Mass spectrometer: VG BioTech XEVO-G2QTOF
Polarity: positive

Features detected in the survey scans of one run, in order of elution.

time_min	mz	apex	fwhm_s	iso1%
11.28	256.262	3.2e2	1	-
11.28	526.427	3.7e2	1	-
11.29	251.186	6.9e2	3	-
11.29	170.097	4.2e2	3	-
11.29	139.124	7.2e2	7	-
11.29	382.311	3.6e2	1	-
11.29	200.201	3.2e2	1	-
11.29	336.325	3.3e2	1	-
11.29	149.932	6.3e2	6	-
11.29	114.092	3.6e2	1	-
11.29	623.275	4.0e2	1	-
11.29	354.289	3.2e2	1	-
11.30	282.280	6.2e2	1	-
11.30	229.143	6.5e2	2	-
11.30	147.931	5.9e2	5	-
11.30	570.454	3.2e2	1	-
11.31	466.410	3.9e2	2	-
11.31	103.132	4.2e2	1	-
11.31	422.385	3.6e2	1	-
11.31	130.160	3.7e2	2	-
11.32	279.093	6.6e2	1	-
11.32	149.025	4.3e2	1	-
11.32	382.320	4.0e2	2	-
11.32	182.189	3.2e2	1	-
11.33	669.296	4.6e2	1	45
11.33	229.145	4.0e2	1	-
11.33	190.961	4.2e2	1	-
11.33	479.282	3.6e2	1	-
11.34	114.093	4.3e2	2	-
11.34	622.272	4.2e2	1	-
11.34	182.191	5.7e2	4	-
11.34	170.097	4.0e2	1	-
11.34	615.404	3.3e2	1	-
11.35	479.278	6.0e2	1	-
11.35	315.196	3.3e2	3	-
11.35	111.092	3.3e2	1	-
11.35	149.024	3.2e2	1	-
11.36	451.283	3.7e2	1	-
11.36	570.460	3.3e2	2	-
11.36	661.413	7.0e2	1	-
11.36	181.122	4.8e2	2	-
11.36	480.278	3.3e2	1	-
11.36	479.282	7.2e2	1	-
11.36	181.124	5.2e2	2	-
11.36	620.259	4.2e2	1	-
11.36	479.270	4.6e2	1	-
11.36	171.147	4.1e2	1	-
11.37	299.198	5.4e2	1	-
11.37	341.215	4.0e2	1	-
11.37	147.930	5.3e2	1	-
11.37	621.274	6.0e2	1	-
11.37	279.092	5.8e2	2	-
11.37	422.382	3.4e2	3	-
11.38	207.158	5.6e2	0	-
11.38	466.409	4.0e2	1	-
11.38	526.434	3.9e2	2	-
11.38	484.416	3.9e2	1	-
11.38	385.351	5.7e2	1	-
11.39	340.352	3.6e2	1	-
11.39	170.096	4.2e2	1	-
11.39	382.319	5.9e2	8	-
11.39	130.160	4.7e2	6	-
11.40	385.346	5.7e2	1	26
11.40	207.162	5.6e2	6	-
11.40	174.128	4.5e2	1	-
11.40	85.077	5.0e2	2	-
11.41	385.352	6.7e2	1	-
11.41	111.092	3.4e2	1	-
11.41	599.406	5.4e2	1	-
11.41	484.411	4.8e2	4	34
11.42	103.132	5.8e2	2	-
11.42	466.409	3.6e2	3	-
11.42	340.347	3.5e2	3	-
11.42	252.218	3.9e2	1	-
11.42	114.092	3.6e2	2	-
11.42	621.269	5.2e2	2	60
11.42	510.438	4.1e2	3	-
11.42	182.191	4.0e2	2	-
11.42	151.096	3.2e2	3	-
11.45	170.097	5.9e2	4	-
11.45	110.022	3.3e2	2	-
11.45	102.091	4.9e2	2	-
11.45	623.279	4.0e2	2	36
11.45	181.125	4.7e2	2	-
11.45	479.286	3.2e2	1	-
11.46	279.093	7.5e2	7	-
11.46	149.930	3.8e2	1	-
11.46	229.140	6.9e2	2	-
11.46	207.160	6.1e2	7	-
11.46	615.402	6.5e2	2	-
11.46	103.132	5.1e2	1	-
11.47	615.412	3.7e2	2	-
11.47	309.230	3.5e2	1	-
11.47	315.197	3.3e2	3	-
11.48	182.191	5.1e2	3	-
11.49	384.347	6.5e2	2	-
11.49	188.960	4.9e2	3	-
11.49	170.103	4.2e2	1	-
11.49	187.126	3.9e2	1	-
11.49	251.189	3.8e2	1	-
11.50	102.092	5.4e2	2	-
11.50	158.096	4.6e2	2	-
11.50	85.077	5.6e2	4	-
11.50	331.210	4.4e2	1	-
11.50	215.125	3.3e2	2	-
11.51	190.961	4.7e2	1	-
11.51	606.236	3.8e2	1	-
11.51	608.235	7.3e2	1	-
11.52	629.274	6.3e2	4	54
11.52	621.280	6.4e2	1	-
11.52	637.271	5.5e2	1	-
11.52	695.281	3.6e2	2	-
11.53	672.286	3.3e2	2	-
11.53	638.274	7.1e2	2	-
11.53	1261.548	5.4e2	1	-
11.53	657.287	4.8e2	1	-
11.53	274.136	4.2e2	1	-
11.53	652.302	3.7e2	1	-
11.53	188.958	4.1e2	1	-
11.53	88.077	4.2e2	1	-
11.53	1235.554	3.4e2	1	-
11.54	678.292	3.3e2	1	-
11.54	610.278	6.4e2	2	-
11.54	630.277	3.4e2	1	-
11.54	182.191	4.9e2	1	-
11.54	567.423	4.4e2	2	-
11.54	630.265	3.8e2	1	-
11.55	207.164	5.2e2	1	-
11.55	657.276	3.7e2	1	-
11.55	171.150	5.5e2	1	-
11.56	652.294	5.3e2	1	30
11.56	640.294	4.0e2	1	-
11.56	607.204	5.9e2	0	-
11.56	1214.522	3.7e2	1	-
11.56	339.347	3.5e2	1	-
11.57	622.272	3.8e2	2	-
11.57	382.316	4.6e2	1	-
11.57	608.230	4.0e2	1	-
11.58	607.225	5.0e2	1	-
11.58	252.218	3.9e2	1	-
11.58	190.961	3.9e2	1	-
11.59	622.281	3.3e2	1	-
11.60	310.312	6.2e2	1	-
11.60	158.096	3.6e2	3	-
11.60	85.077	5.5e2	6	-
11.60	621.271	4.5e2	3	-
11.60	130.160	4.1e2	2	-
11.60	338.348	5.8e2	1	-
11.60	252.218	3.4e2	1	-
11.61	338.342	6.5e2	4	-
11.61	114.093	3.2e2	1	-
11.62	382.320	4.3e2	3	-
11.62	251.186	6.1e2	4	-
11.62	146.983	7.0e2	1	-
11.62	187.127	3.5e2	1	-
11.63	257.139	3.3e2	0	-
11.63	207.162	5.8e2	1	-
11.63	88.077	5.3e2	4	-
11.63	174.129	4.4e2	6	-
11.63	182.194	3.5e2	1	-
11.63	215.128	5.0e2	1	-
11.63	182.190	3.7e2	3	-
11.64	149.932	6.4e2	2	-
11.65	102.092	3.6e2	1	-
11.65	207.160	7.1e2	1	-
11.66	102.094	6.0e2	1	-
11.66	130.160	4.2e2	1	-
11.66	259.153	3.9e2	3	-
11.66	182.189	4.3e2	0	-
11.66	252.219	4.0e2	1	-
11.67	280.166	3.6e2	1	-
11.68	251.190	3.2e2	1	-
11.68	190.957	4.3e2	3	-
11.68	331.214	3.6e2	1	-
11.68	436.348	6.3e2	1	-
11.68	609.289	3.4e2	1	-
11.69	71.087	4.3e2	1	-
11.70	338.343	5.1e2	2	-
11.70	170.099	5.2e2	3	-
11.70	414.267	3.7e2	0	-
11.71	85.077	6.2e2	2	-
11.72	167.033	4.9e2	1	-
11.72	147.932	6.0e2	4	-
11.72	436.346	3.9e2	1	-
11.72	129.056	5.2e2	2	-
11.73	188.959	7.3e2	1	-
11.73	139.125	5.9e2	0	-
11.73	279.163	3.8e2	1	-
11.73	251.185	5.3e2	3	-
11.73	174.128	5.0e2	2	-
11.74	338.344	5.8e2	3	-
11.74	147.067	3.3e2	1	-
11.74	392.291	6.4e2	1	-
11.75	215.126	4.9e2	1	-
11.75	279.159	4.0e2	1	-
11.75	171.153	3.8e2	1	-
11.75	167.034	4.4e2	0	-
11.75	274.172	3.6e2	1	-
11.75	149.930	5.2e2	1	-
11.76	170.097	4.5e2	2	-
11.76	301.163	3.3e2	2	-
11.76	215.129	3.2e2	1	-
11.76	103.132	4.3e2	2	-
11.76	259.155	3.7e2	0	-
11.77	371.320	3.4e2	2	-
11.77	834.570	3.6e2	1	-
11.77	124.089	3.4e2	1	-
11.78	766.520	7.3e2	1	-
11.78	765.550	5.8e2	1	-
11.78	88.077	5.2e2	1	-
11.78	171.150	6.0e2	13	-
11.78	251.188	5.1e2	3	-
11.78	720.413	4.3e2	1	-
11.78	770.474	4.1e2	3	-
11.78	834.558	4.4e2	1	-
11.78	849.581	3.2e2	1	-
11.78	766.504	5.4e2	1	-
11.78	382.318	3.6e2	1	-
11.78	251.186	5.6e2	1	-
11.78	190.958	4.9e2	3	-
11.78	501.363	3.7e2	1	-
11.79	770.490	5.0e2	3	51
11.79	703.404	4.1e2	2	-
11.79	541.392	3.5e2	2	-
11.79	834.584	5.9e2	1	50
11.79	786.468	5.1e2	1	41
11.79	793.578	5.0e2	2	63
11.79	130.161	4.7e2	2	-
11.79	501.358	4.5e2	1	-
11.79	149.022	4.4e2	1	-
11.79	739.478	3.6e2	1	-
11.79	658.422	3.5e2	1	-
11.79	698.439	3.2e2	1	-
11.79	769.478	7.4e2	2	-
11.79	335.258	4.2e2	1	-
11.79	848.596	3.8e2	2	-
11.80	738.484	5.7e2	1	38
11.80	743.439	5.2e2	2	-
11.80	766.523	5.6e2	1	-
11.80	188.958	5.2e2	1	-
11.80	608.285	3.9e2	1	-
11.81	766.511	3.5e2	1	-
11.81	215.126	3.9e2	1	-
11.82	158.097	4.9e2	8	-
11.82	174.127	4.4e2	1	-
11.82	182.192	4.6e2	1	-
11.83	391.283	4.2e2	3	-
11.83	190.962	3.5e2	1	-
11.83	382.319	3.3e2	4	-
11.83	99.095	4.4e2	1	-
11.83	382.315	3.8e2	1	-
11.84	149.932	6.7e2	2	-
11.84	279.096	6.3e2	1	-
11.84	149.025	4.7e2	1	-
11.84	174.132	3.4e2	1	-
11.85	215.124	5.3e2	1	-
11.85	130.160	5.3e2	1	-
11.86	88.077	7.1e2	1	-
11.86	158.099	4.1e2	1	-
11.86	608.297	3.5e2	1	-
11.87	245.114	3.3e2	1	-
11.87	103.955	3.8e2	1	-
11.87	606.290	5.7e2	2	-
11.87	174.128	4.0e2	1	-
11.88	382.312	4.7e2	3	-
11.88	149.023	4.0e2	2	-
11.89	170.097	4.9e2	3	-
11.89	174.129	4.9e2	1	-
11.89	251.182	5.2e2	1	-
11.89	139.124	5.6e2	1	-
11.90	190.957	4.6e2	2	-
11.90	338.342	6.1e2	5	-
11.90	331.210	5.2e2	0	-
11.90	124.087	3.7e2	1	-
11.90	215.124	3.8e2	2	-
11.90	149.027	3.6e2	1	-
11.91	171.150	5.9e2	6	16
11.91	190.957	5.3e2	3	-
11.91	338.347	5.2e2	1	-
11.91	103.132	5.0e2	2	-
11.92	171.151	4.4e2	1	-
11.92	608.293	5.3e2	2	-
11.92	88.076	4.3e2	4	-
11.93	114.092	3.3e2	1	-
11.94	171.150	6.0e2	6	-
11.94	382.318	3.9e2	4	-
11.96	111.022	3.6e2	2	-
11.97	419.320	4.5e2	2	-
11.97	182.190	3.6e2	3	-
11.97	245.116	3.2e2	2	-
11.97	170.097	4.2e2	3	-
11.97	103.132	3.9e2	4	-
11.97	158.096	3.9e2	3	-
11.97	607.301	3.6e2	1	-
11.98	182.192	4.6e2	2	-
11.98	338.341	5.8e2	2	-
11.98	419.317	5.6e2	7	-
11.98	190.959	5.2e2	2	-
11.98	251.188	5.7e2	3	-
11.98	607.286	5.3e2	1	-
11.99	338.347	4.2e2	1	-
11.99	174.131	3.6e2	1	-
12.00	252.216	3.3e2	1	-
12.00	279.093	5.7e2	1	-
12.01	215.127	4.9e2	4	-
12.01	158.098	3.8e2	3	-
12.02	251.191	4.4e2	1	-
12.02	102.093	4.0e2	2	-
12.02	338.345	7.5e2	1	-
12.02	279.097	7.0e2	3	-
12.03	111.093	3.3e2	1	-
12.04	251.186	4.3e2	2	-
12.04	174.130	5.0e2	2	-
12.04	606.286	3.4e2	4	-
12.05	149.932	5.2e2	4	-
12.05	182.188	4.6e2	0	-
12.05	391.287	3.6e2	1	-
12.05	102.093	4.7e2	1	-
12.06	147.934	4.2e2	1	-
12.06	607.294	5.7e2	3	-
12.06	170.100	4.0e2	1	-
12.06	382.316	3.3e2	6	-
12.07	207.160	7.3e2	4	-
12.07	301.166	3.3e2	1	-
12.07	170.097	5.5e2	3	-
12.08	419.317	4.0e2	1	-
12.08	391.286	3.5e2	1	-
12.09	321.315	4.6e2	1	-
12.09	149.928	3.2e2	1	-
12.09	187.127	3.5e2	1	-
12.10	340.349	4.0e2	3	-
12.10	211.173	3.9e2	1	-
12.10	188.959	5.3e2	9	-
12.10	170.099	4.2e2	1	-
12.10	607.304	4.2e2	1	-
12.11	215.127	5.3e2	2	-
12.11	174.129	4.5e2	1	-
12.11	684.210	3.6e2	1	-
12.11	228.198	4.2e2	2	-
12.12	139.123	4.1e2	1	-
12.12	114.093	3.5e2	1	-
12.12	684.204	3.3e2	2	-
12.13	174.127	3.6e2	1	-
12.13	382.317	3.3e2	2	-
12.13	174.131	4.7e2	1	-
12.13	607.295	6.5e2	3	28
12.13	139.124	5.6e2	1	-
12.14	182.191	4.2e2	4	-
12.14	103.132	4.2e2	4	-
12.14	331.210	3.3e2	2	-
12.15	382.319	3.5e2	1	-
12.15	171.146	3.6e2	2	-
12.15	88.077	5.4e2	1	-
12.15	102.092	4.9e2	3	-
12.16	215.127	4.1e2	2	-
12.16	200.201	3.3e2	1	-
12.16	113.110	3.3e2	1	-
12.17	207.160	6.7e2	4	-
12.17	182.192	5.2e2	2	-
12.17	382.319	4.3e2	0	-
12.18	279.098	6.9e2	2	-
12.18	151.098	3.2e2	1	-
12.18	190.959	5.0e2	7	-
12.19	251.187	5.3e2	8	-
12.19	174.128	4.7e2	1	20
12.19	215.124	3.6e2	1	-
12.20	279.095	6.1e2	1	-
12.20	149.930	3.6e2	1	-
12.20	391.284	3.3e2	1	-
12.20	607.297	3.2e2	2	-
12.21	382.318	3.5e2	2	41
12.21	149.025	3.2e2	1	-
12.21	251.187	5.1e2	2	-
12.21	114.092	3.5e2	1	-
12.22	339.347	5.8e2	1	-
12.22	85.077	5.0e2	3	-
12.23	99.095	5.4e2	1	-
12.24	190.957	3.9e2	1	-
12.24	259.154	5.1e2	1	-
12.24	182.190	4.2e2	2	-
12.25	188.959	5.8e2	5	-
12.25	215.124	3.3e2	1	-
12.26	251.189	3.6e2	2	-
12.27	607.290	4.5e2	3	-
12.28	182.189	4.2e2	1	-
12.28	251.187	4.3e2	2	-
12.29	170.098	4.4e2	3	-
12.30	190.959	5.4e2	3	-
12.30	200.203	3.6e2	1	-
12.30	174.131	3.3e2	1	-
12.31	146.984	4.2e2	1	-
12.31	158.098	5.5e2	2	-
12.31	113.109	3.8e2	0	-
12.31	279.095	6.5e2	2	-
12.31	103.132	3.7e2	2	-
12.31	149.932	5.5e2	6	-
12.31	610.172	5.3e2	1	-
12.32	215.127	5.8e2	3	-
12.32	130.159	4.4e2	5	-
12.32	158.095	3.6e2	2	-
